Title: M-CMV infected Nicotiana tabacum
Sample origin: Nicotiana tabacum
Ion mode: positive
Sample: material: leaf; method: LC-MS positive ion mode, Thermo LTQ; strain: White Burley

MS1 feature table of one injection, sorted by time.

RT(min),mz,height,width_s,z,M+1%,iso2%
0.02,178.0,3.4e4,2,-,-,-
0.02,179.0,3.4e4,2,-,-,-
0.02,296.8,3.0e4,2,-,-,-
0.02,264.9,2.4e4,2,-,-,-
0.02,364.8,1.1e4,2,-,-,-
0.02,267.0,1.0e4,2,-,-,-
0.52,252.0,3.1e4,1,-,-,-
0.52,231.0,2.1e4,6,-,-,-
0.52,402.9,1.8e4,2,-,-,-
0.52,366.4,1.8e4,1,-,-,-
0.52,306.1,1.6e4,2,-,-,-
0.52,404.0,1.5e4,6,-,-,-
0.52,362.1,1.5e4,3,-,-,-
0.52,381.8,1.2e4,3,-,-,-
0.53,183.1,4.4e4,5,-,-,-
0.53,473.7,2.6e4,6,-,-,-
0.53,216.2,2.4e4,5,-,-,-
0.53,446.2,2.1e4,6,1,32,28
0.53,400.9,1.8e4,5,-,-,-
0.53,568.1,1.8e4,6,-,-,-
0.53,408.5,1.8e4,5,-,-,-
0.53,662.1,1.7e4,4,-,-,-
0.53,547.0,1.7e4,2,-,-,-
0.53,254.2,1.5e4,3,-,-,-
0.53,493.0,1.5e4,3,-,-,-
0.53,675.0,1.4e4,2,-,-,-
0.53,318.2,1.4e4,3,-,-,-
0.53,610.4,1.3e4,3,-,-,-
0.53,576.7,1.3e4,4,-,-,-
0.53,749.2,1.2e4,2,-,-,-
0.53,463.3,1.1e4,6,-,-,-
0.53,791.1,1.0e4,3,-,-,-
0.53,203.2,4.3e4,2,-,-,-
0.53,502.9,3.8e4,4,-,-,-
0.53,264.1,3.5e4,5,-,-,-
0.53,246.3,2.5e4,5,-,-,-
0.53,819.3,2.4e4,2,-,-,-
0.53,161.0,2.4e4,5,-,-,-
0.53,654.0,2.3e4,3,-,-,-
0.53,560.0,2.3e4,5,1,59,-
0.53,238.0,2.3e4,5,-,-,-
0.53,728.8,2.3e4,3,-,-,-
0.53,619.0,2.0e4,3,-,-,-
0.53,575.9,1.9e4,2,-,-,-
0.53,546.1,1.8e4,3,-,-,-
0.53,510.0,1.8e4,7,-,-,-
0.53,644.9,1.7e4,2,-,-,-
0.53,593.1,1.6e4,5,-,-,-
0.53,745.9,1.5e4,2,-,-,-
0.53,487.1,1.5e4,6,-,-,-
0.53,689.9,1.4e4,2,-,-,-
0.53,282.9,1.4e4,2,-,-,-
0.53,877.1,1.3e4,4,-,-,-
0.53,484.9,1.3e4,3,-,-,-
0.53,268.1,1.2e4,6,-,-,-
0.53,534.2,1.2e4,2,-,-,-
0.53,377.1,1.1e4,3,-,-,-
0.54,459.0,5.6e4,6,-,-,-
0.54,703.0,3.8e4,5,-,-,-
0.54,443.1,3.7e4,5,-,-,-
0.54,574.0,3.2e4,7,-,-,-
0.54,349.7,3.0e4,5,-,-,-
0.54,618.4,3.0e4,3,-,-,-
0.54,804.9,2.8e4,2,1,46,-
0.54,481.5,2.7e4,3,-,-,-
0.54,660.0,2.6e4,3,-,-,-
0.54,532.1,2.3e4,5,-,-,-
0.54,269.0,1.8e4,4,-,-,-
0.54,751.9,1.7e4,2,-,-,-
0.54,418.1,1.7e4,3,-,-,-
0.54,255.8,1.6e4,2,-,-,-
0.54,755.6,1.5e4,3,-,-,-
0.54,590.0,1.5e4,6,-,-,-
0.54,258.9,1.4e4,3,-,-,-
0.54,876.6,1.4e4,7,-,-,-
0.54,433.5,1.4e4,2,-,-,-
0.54,907.6,1.4e4,3,-,-,-
0.54,674.2,1.3e4,3,-,-,-
0.54,859.1,1.3e4,3,-,-,-
0.54,561.8,1.2e4,2,-,-,-
0.54,820.9,1.2e4,5,-,-,-
0.54,486.1,1.1e4,6,-,-,-
0.54,711.1,1.1e4,3,-,-,-
0.54,412.2,1.1e4,4,-,-,-
0.54,399.2,1.1e4,4,-,-,-
0.55,198.8,5.0e4,2,-,-,-
0.55,346.5,4.4e4,2,-,-,-
0.55,222.9,3.8e4,5,-,-,-
0.55,702.2,3.8e4,3,-,-,-
0.55,155.0,3.7e4,5,-,-,-
0.55,529.0,3.6e4,5,-,-,-
0.55,160.1,3.3e4,6,-,-,-
0.55,254.9,2.8e4,3,-,-,-
0.55,684.4,2.7e4,4,1,46,-
0.55,430.2,2.6e4,3,-,-,-
0.55,530.0,2.6e4,5,-,-,-
0.55,515.0,2.6e4,4,-,-,-
0.55,496.1,2.5e4,5,-,-,-
0.55,776.5,2.2e4,9,-,-,-
0.55,444.3,2.0e4,7,-,-,-
0.55,267.0,1.7e4,5,-,-,-
0.55,798.9,1.7e4,6,-,-,-
0.55,642.2,1.5e4,5,-,-,-
0.55,468.3,1.5e4,3,-,-,-
0.55,690.9,1.4e4,2,-,-,-
0.55,473.2,1.4e4,2,-,-,-
0.55,812.9,1.4e4,3,-,-,-
0.55,657.2,1.3e4,5,-,-,-
0.55,273.0,1.2e4,4,-,-,-
0.55,428.0,1.2e4,4,-,-,-
0.55,939.1,1.2e4,3,-,-,-
0.55,843.4,1.0e4,3,-,-,-
0.55,212.8,5.0e4,2,-,-,-
0.55,772.8,4.4e4,2,-,-,-
0.55,416.9,3.6e4,4,-,-,-
0.55,129.1,3.3e4,4,-,-,-
0.55,718.7,3.1e4,5,-,-,-
0.55,415.1,3.0e4,3,-,-,-
0.55,460.9,2.9e4,3,-,-,-
0.55,378.4,2.8e4,5,-,-,-
0.55,770.9,2.6e4,2,-,-,-
0.55,392.9,2.6e4,5,1,29,-
0.55,732.7,2.2e4,6,-,-,-
0.55,538.3,2.2e4,4,-,-,-
0.55,514.0,2.1e4,6,-,-,-
0.55,661.0,2.1e4,3,-,-,-
0.55,817.3,2.0e4,2,-,-,-
0.55,671.9,2.0e4,3,-,-,-
0.55,729.8,1.9e4,3,-,-,-
0.55,617.3,1.8e4,4,-,-,-
0.55,671.1,1.8e4,7,-,-,-
0.55,502.1,1.7e4,5,-,-,-
0.55,597.7,1.7e4,3,-,-,-
0.55,533.8,1.5e4,3,-,-,-
0.55,446.9,1.4e4,3,-,-,-
0.55,480.2,1.3e4,4,-,-,-
0.55,240.0,1.3e4,5,-,-,-
0.55,781.8,1.2e4,7,-,-,-
0.55,477.7,1.2e4,5,-,-,-
0.55,974.0,1.1e4,4,-,-,-
0.55,282.2,1.0e4,6,-,-,-
0.55,386.7,1.0e4,4,-,-,-
0.56,264.8,5.7e4,4,-,-,-
0.56,589.0,5.0e4,5,-,-,-
0.56,177.0,5.0e4,5,-,-,-
0.56,193.0,4.8e4,5,-,-,-
0.56,646.0,3.5e4,3,-,-,-
0.56,609.2,3.4e4,2,1,38,-
0.56,642.9,3.3e4,3,-,-,-
0.56,512.9,3.1e4,4,-,-,-
0.56,772.2,2.9e4,4,-,-,-
0.56,379.9,2.8e4,3,-,-,-
0.56,489.8,2.6e4,5,-,-,-
0.56,761.5,2.6e4,3,-,-,-
0.56,260.9,2.5e4,5,-,-,-
0.56,760.5,2.4e4,4,-,-,-
0.56,238.8,2.3e4,7,-,-,-
0.56,306.8,2.2e4,3,-,-,-
0.56,553.5,2.1e4,3,1,51,-
0.56,735.5,2.1e4,3,-,-,-
0.56,467.6,2.1e4,5,-,-,-
0.56,630.0,2.0e4,2,1,52,-
0.56,788.1,2.0e4,3,-,-,-
0.56,540.2,1.9e4,3,-,-,-
0.56,732.0,1.9e4,4,-,-,-
0.56,482.2,1.8e4,5,-,-,-
0.56,860.4,1.6e4,4,-,-,-
0.56,398.7,1.5e4,3,-,-,-
0.56,552.5,1.5e4,4,-,-,-
0.56,499.4,1.5e4,3,-,-,-
0.56,366.7,1.5e4,4,-,-,-
0.56,933.4,1.5e4,6,-,-,-
0.56,731.0,1.5e4,4,-,-,-
0.56,784.6,1.5e4,6,-,-,-
0.56,868.5,1.5e4,5,-,-,-
0.56,684.8,1.4e4,3,-,-,-
0.56,715.0,1.4e4,5,-,-,-
0.56,509.3,1.3e4,3,-,-,-
0.56,472.2,1.2e4,3,-,-,-
0.56,986.2,1.2e4,4,-,-,-
0.56,947.3,1.2e4,3,-,-,-
0.56,320.1,1.1e4,3,-,-,-
0.57,363.7,5.0e4,3,-,-,-
0.57,362.7,3.8e4,5,-,-,-
0.57,176.0,3.7e4,5,-,-,-
0.57,416.4,3.7e4,5,-,-,-
0.57,424.5,3.0e4,3,-,-,-
0.57,668.9,2.9e4,3,-,-,-
0.57,639.9,2.8e4,4,-,-,-
0.57,445.1,2.6e4,5,-,-,-
0.57,683.3,2.5e4,3,-,-,-
0.57,523.4,2.5e4,4,-,-,-
0.57,253.9,2.5e4,4,-,-,-
0.57,403.2,2.5e4,2,-,-,-
0.57,792.7,2.4e4,3,-,-,-
0.57,962.4,2.4e4,2,-,-,-
0.57,415.8,2.4e4,5,-,-,-
0.57,462.2,2.3e4,4,-,-,-
0.57,688.0,2.2e4,5,-,-,-
0.57,600.9,2.1e4,3,-,-,-
0.57,738.7,2.1e4,5,-,-,-
0.57,504.3,2.1e4,5,-,-,-
0.57,494.4,2.0e4,3,-,-,-
0.57,746.3,1.9e4,3,-,-,-
0.57,274.1,1.9e4,4,-,-,-
0.57,437.9,1.9e4,3,-,-,-
0.57,632.0,1.8e4,3,-,-,-
0.57,638.8,1.7e4,5,-,-,-
0.57,675.8,1.7e4,2,-,-,-
0.57,885.9,1.6e4,4,-,-,-
0.57,697.2,1.6e4,2,-,-,-
0.57,192.1,1.6e4,9,-,-,-
0.57,709.9,1.6e4,2,-,-,-
0.57,497.7,1.6e4,6,-,-,-
0.57,757.6,1.5e4,4,-,-,-
0.57,815.6,1.5e4,5,-,-,-
0.57,258.4,1.5e4,2,-,-,-
0.57,401.6,1.5e4,6,-,-,-
0.57,283.0,1.5e4,4,-,-,-
0.57,500.8,1.4e4,5,-,-,-
0.57,900.5,1.4e4,4,-,-,-
0.57,266.1,1.4e4,6,-,-,-
0.57,797.1,1.4e4,4,-,-,-
0.57,830.5,1.4e4,4,-,-,-
0.57,765.5,1.4e4,3,-,-,-
0.57,648.9,1.3e4,4,-,-,-
0.57,537.4,1.3e4,4,-,-,-
0.57,478.6,1.3e4,5,-,-,-
0.57,508.6,1.2e4,3,-,-,-
0.57,930.0,1.2e4,3,-,-,-
0.57,633.9,1.1e4,6,-,-,-
0.57,637.9,1.1e4,4,-,-,-
0.57,902.8,1.1e4,2,-,-,-
0.57,439.0,1.0e4,5,-,-,-
0.57,943.3,1.0e4,4,-,-,-
0.57,577.5,1.0e4,4,-,-,-
0.57,362.9,5.6e4,3,-,-,-
0.57,212.3,3.8e4,4,-,-,-
0.57,659.2,2.7e4,5,-,-,-
0.57,686.9,2.5e4,3,-,-,-
0.57,866.6,2.5e4,3,-,-,-
0.57,430.7,2.5e4,4,-,-,-
0.57,475.9,2.4e4,3,-,-,-
0.57,361.5,2.3e4,4,-,-,-
0.57,427.1,2.3e4,5,-,-,-
0.57,548.1,2.3e4,3,-,-,-
0.57,432.6,2.1e4,4,-,-,-
0.57,603.6,2.0e4,5,-,-,-
0.57,400.5,2.0e4,3,-,-,-
0.57,691.2,1.9e4,2,1,69,-
0.57,560.6,1.8e4,3,-,-,-
0.57,417.6,1.7e4,4,-,-,-
0.57,346.1,1.6e4,2,-,-,-
0.57,971.4,1.4e4,3,-,-,-
0.57,332.8,1.4e4,2,-,-,-
0.57,882.3,1.3e4,2,-,-,-
0.57,653.0,1.2e4,3,-,-,-
0.57,745.1,1.1e4,3,-,-,-
0.57,975.3,1.1e4,5,-,-,-
0.57,242.7,1.0e4,3,-,-,-
0.58,557.0,3.9e4,5,-,-,-
0.58,360.8,2.9e4,3,-,-,-
0.58,276.8,2.8e4,5,-,-,-
0.58,789.2,2.8e4,4,-,-,-
0.58,516.9,2.8e4,3,-,-,-
0.58,533.0,2.7e4,2,-,-,-
0.58,602.6,2.7e4,4,-,-,-
0.58,704.0,2.5e4,5,-,-,-
0.58,531.1,2.5e4,5,-,-,-
0.58,380.4,2.5e4,5,-,-,-
0.58,452.6,2.4e4,3,-,-,-
0.58,567.2,2.4e4,3,-,-,-
0.58,525.4,2.3e4,4,1,47,-
0.58,741.8,2.1e4,7,-,-,-
0.58,495.3,2.1e4,6,-,-,-
0.58,769.8,2.0e4,5,-,-,-
0.58,484.1,1.8e4,4,-,-,-
0.58,524.3,1.7e4,3,-,-,-
0.58,476.8,1.7e4,2,-,-,-
0.58,515.9,1.7e4,6,-,-,-
0.58,804.4,1.5e4,6,-,-,-
0.58,370.9,1.5e4,3,-,-,-
0.58,766.7,1.4e4,4,-,-,-
0.58,419.4,1.4e4,3,-,-,-
0.58,596.6,1.4e4,3,-,-,-
0.58,818.0,1.3e4,6,-,-,-
0.58,655.1,1.3e4,3,-,-,-
0.58,537.8,1.3e4,2,-,-,-
0.58,988.4,1.3e4,4,-,-,-
0.58,87.0,1.2e4,2,-,-,-
0.58,723.9,1.2e4,3,-,-,-
0.58,431.3,1.1e4,4,-,-,-
0.59,573.0,3.5e4,6,-,-,-
0.59,348.2,3.5e4,3,-,-,-
0.59,284.8,2.5e4,3,-,-,-
0.59,414.8,2.0e4,2,-,-,-
0.59,667.8,1.9e4,4,-,-,-
0.59,466.6,1.7e4,3,-,-,-
0.59,896.4,1.6e4,3,1,72,-
0.59,869.7,1.6e4,4,-,-,-
0.59,206.1,1.5e4,6,-,-,-
0.59,898.2,1.4e4,4,-,-,-
0.59,874.0,1.1e4,3,-,-,-
0.59,454.2,1.1e4,5,-,-,-
0.59,853.8,1.0e4,7,-,-,-
0.59,253.0,3.1e4,4,-,-,-
0.59,480.9,1.8e4,2,-,-,-
0.59,651.8,1.6e4,6,-,-,-
0.59,581.7,1.5e4,4,-,-,-
0.59,434.5,1.5e4,5,-,-,-
0.59,664.5,1.3e4,10,-,-,-
0.59,666.4,1.2e4,5,-,-,-
0.59,538.7,1.1e4,2,-,-,-
0.59,369.0,1.1e4,5,-,-,-
0.60,300.8,3.9e4,2,1,29,-
0.60,497.0,2.2e4,2,-,-,-
0.60,483.0,1.6e4,3,-,-,-
0.60,580.9,1.5e4,5,-,-,-
0.60,241.0,1.0e4,5,-,-,-
0.61,534.6,4.6e4,2,-,-,-
0.61,550.9,4.0e4,3,-,-,-
0.61,518.9,3.8e4,1,1,35,-
0.61,298.7,3.6e4,2,-,-,-
0.61,367.0,3.3e4,1,-,-,-
0.61,520.9,2.7e4,2,-,-,-
0.61,467.0,2.2e4,3,-,-,-
0.61,648.3,2.1e4,6,-,-,-
0.61,565.0,1.9e4,3,-,-,-
0.61,736.7,1.6e4,4,-,-,-
0.61,552.8,1.5e4,3,-,-,-
0.61,388.9,1.4e4,3,-,-,-
0.61,436.9,1.4e4,2,-,-,-
0.61,904.2,1.2e4,2,-,-,-
0.61,318.3,1.2e4,4,-,-,-
0.61,726.7,1.1e4,5,-,-,-
0.62,112.0,5.4e4,4,-,-,-
0.62,323.0,5.2e4,2,-,-,-
0.62,406.9,4.7e4,2,-,-,-
0.62,656.6,3.8e4,2,1,34,-
0.62,490.8,3.5e4,2,-,-,-
0.62,574.8,3.1e4,2,-,-,-
0.62,507.0,2.5e4,2,-,-,-
0.62,602.9,2.5e4,3,-,-,-
0.62,908.5,2.1e4,3,-,-,-
0.62,742.7,2.1e4,2,-,-,-
0.62,620.5,2.1e4,3,-,-,-
0.62,590.7,2.0e4,3,-,-,-
0.62,770.7,2.0e4,2,-,-,-
0.62,634.7,1.9e4,3,-,-,-
0.62,339.0,1.9e4,2,-,-,-
0.62,604.9,1.8e4,2,-,-,-
0.62,818.8,1.5e4,6,-,-,-
0.62,744.5,1.1e4,2,-,-,-
0.62,191.0,5.5e4,3,-,-,-
0.62,510.8,4.3e4,2,-,-,-
0.62,964.7,4.0e4,3,1,61,-
0.62,740.6,3.3e4,2,-,-,-
0.62,778.6,2.9e4,3,1,35,-
0.62,882.6,2.8e4,3,-,-,-
0.62,756.7,2.3e4,4,-,-,-
0.62,846.6,2.3e4,1,-,-,-
0.62,512.9,2.0e4,2,-,-,-
0.62,277.1,1.9e4,4,-,-,-
0.62,824.4,1.7e4,4,-,-,-
0.62,588.2,1.6e4,4,-,-,-
0.62,758.5,1.5e4,4,-,-,-
0.63,526.8,6.1e4,1,-,-,-
0.63,358.9,5.8e4,3,-,-,-
0.63,878.4,5.2e4,2,1,65,-
0.63,275.0,5.1e4,2,-,-,-
0.63,442.9,4.7e4,2,-,-,-
0.63,963.7,3.9e4,2,-,-,-
0.63,528.7,3.4e4,2,-,-,-
0.63,626.1,3.2e4,3,-,-,-
0.63,696.8,2.7e4,4,1,42,-
0.63,923.6,2.6e4,1,1,72,-
0.63,694.6,2.6e4,2,-,-,-
0.63,800.6,2.5e4,3,-,-,-
0.63,594.7,2.4e4,2,-,-,-
0.63,286.0,2.3e4,3,-,-,-
0.63,838.4,2.2e4,3,-,-,-
0.63,802.8,2.1e4,3,-,-,-
0.63,780.6,2.1e4,2,-,-,-
0.63,754.6,2.1e4,3,1,62,-
0.63,678.6,1.8e4,2,-,-,-
0.63,444.9,1.5e4,3,-,-,-
0.63,361.0,1.3e4,3,-,-,-
0.63,880.5,5.3e4,2,-,-,-
0.63,632.8,4.9e4,1,-,-,-
0.63,716.7,4.0e4,1,-,-,-
0.63,884.2,3.2e4,2,1,37,-
0.63,670.7,3.0e4,2,-,-,-
0.63,839.6,2.7e4,2,1,65,-
0.63,778.3,2.7e4,3,-,-,-
0.63,258.9,2.7e4,2,-,-,-
0.63,762.6,2.4e4,2,-,-,-
0.63,967.7,2.3e4,3,1,71,-
0.63,862.7,2.2e4,2,1,37,-
0.63,756.1,2.1e4,3,-,-,-
0.63,886.5,2.0e4,3,1,90,-
